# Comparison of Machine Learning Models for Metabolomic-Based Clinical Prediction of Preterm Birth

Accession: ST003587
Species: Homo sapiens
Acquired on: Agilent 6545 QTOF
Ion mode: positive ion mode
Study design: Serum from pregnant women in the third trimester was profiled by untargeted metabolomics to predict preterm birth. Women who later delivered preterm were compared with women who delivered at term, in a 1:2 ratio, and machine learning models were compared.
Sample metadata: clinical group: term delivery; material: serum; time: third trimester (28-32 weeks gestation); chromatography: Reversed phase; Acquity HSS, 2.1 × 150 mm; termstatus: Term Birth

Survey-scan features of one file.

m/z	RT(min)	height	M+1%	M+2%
162.051	1.20	6.1e2	-	-
251.044	1.20	5.2e2	-	-
214.142	1.21	1.3e3	-	-
208.069	1.21	6.0e2	-	-
182.985	1.21	4.4e2	-	-
248.081	1.21	4.1e2	-	-
219.084	1.21	8.5e2	-	-
146.092	1.21	6.5e2	-	-
194.619	1.21	6.4e2	-	-
111.020	1.21	4.1e2	-	-
247.078	1.22	1.1e3	-	-
148.097	1.22	1.0e3	-	-
196.042	1.22	8.1e2	-	-
315.001	1.22	6.1e2	-	-
391.076	1.22	6.0e2	-	-
210.111	1.22	4.8e2	-	-
333.045	1.22	3.7e2	-	-
140.041	1.22	1.6e3	-	-
299.029	1.22	1.4e3	-	-
186.112	1.22	1.1e3	-	-
199.109	1.22	1.1e3	-	-
328.222	1.22	9.9e2	-	-
204.063	1.22	9.6e2	-	-
114.091	1.22	8.7e2	-	-
84.044	1.22	8.3e2	-	-
184.057	1.22	7.1e2	-	-
174.079	1.22	6.7e2	-	-
124.508	1.22	6.3e2	-	-
310.148	1.22	5.4e2	-	-
224.089	1.22	4.8e2	-	-
147.076	1.22	4.8e2	-	-
226.045	1.22	4.8e2	-	-
267.058	1.22	4.8e2	-	-
303.030	1.22	4.6e2	-	-
219.097	1.22	4.4e2	-	-
290.088	1.22	4.3e2	-	-
237.002	1.22	4.2e2	-	-
230.065	1.22	3.8e2	-	-
212.999	1.22	3.7e2	-	-
273.145	1.22	3.2e2	-	-
172.133	1.23	1.5e3	-	-
395.302	1.23	1.5e3	24	31
208.154	1.23	1.5e3	-	-
218.174	1.23	1.4e3	-	-
104.053	1.23	1.2e3	-	-
123.092	1.23	1.1e3	-	-
144.102	1.23	1.1e3	-	-
311.195	1.23	1.1e3	-	-
152.032	1.23	1.1e3	-	-
200.164	1.23	1.1e3	-	-
123.116	1.23	1.1e3	-	-
134.117	1.23	1.0e3	-	-
98.060	1.23	9.6e2	-	-
318.079	1.23	9.4e2	-	-
159.064	1.23	8.9e2	-	-
439.329	1.23	8.8e2	-	-
153.040	1.23	8.5e2	-	-
149.080	1.23	8.5e2	-	-
218.104	1.23	8.2e2	-	-
172.169	1.23	7.0e2	-	-
216.123	1.23	6.9e2	-	-
128.070	1.23	6.7e2	-	-
152.069	1.23	6.6e2	-	-
190.053	1.23	6.5e2	-	-
185.165	1.23	6.4e2	-	-
258.132	1.23	5.9e2	-	-
139.050	1.23	5.8e2	-	-
205.067	1.23	5.7e2	-	-
200.101	1.23	5.5e2	-	-
224.127	1.23	5.2e2	-	-
234.169	1.23	4.8e2	-	-
326.122	1.23	4.7e2	-	-
191.021	1.23	4.7e2	-	-
351.276	1.23	4.6e2	-	-
190.143	1.23	4.6e2	-	-
287.195	1.23	4.4e2	-	-
225.159	1.23	4.4e2	-	-
323.168	1.23	4.3e2	-	-
188.092	1.23	4.2e2	-	-
226.108	1.23	4.1e2	-	-
230.186	1.23	4.0e2	-	-
225.123	1.23	3.9e2	-	-
231.141	1.23	3.9e2	-	-
164.106	1.23	3.9e2	-	-
114.055	1.23	3.5e2	-	-
574.293	1.23	3.5e2	-	-
282.119	1.23	3.4e2	-	-
170.081	1.23	3.4e2	-	-
184.132	1.23	3.4e2	-	-
205.119	1.23	3.0e2	-	-
321.160	1.23	3.0e2	-	-
145.022	1.23	2.9e2	-	-
267.169	1.23	2.7e2	-	-
180.101	1.24	1.6e3	19	-
220.118	1.24	1.4e3	-	-
124.076	1.24	1.3e3	-	-
198.113	1.24	1.2e3	-	-
184.095	1.24	1.0e3	-	-
125.071	1.24	9.8e2	-	-
334.092	1.24	9.8e2	-	-
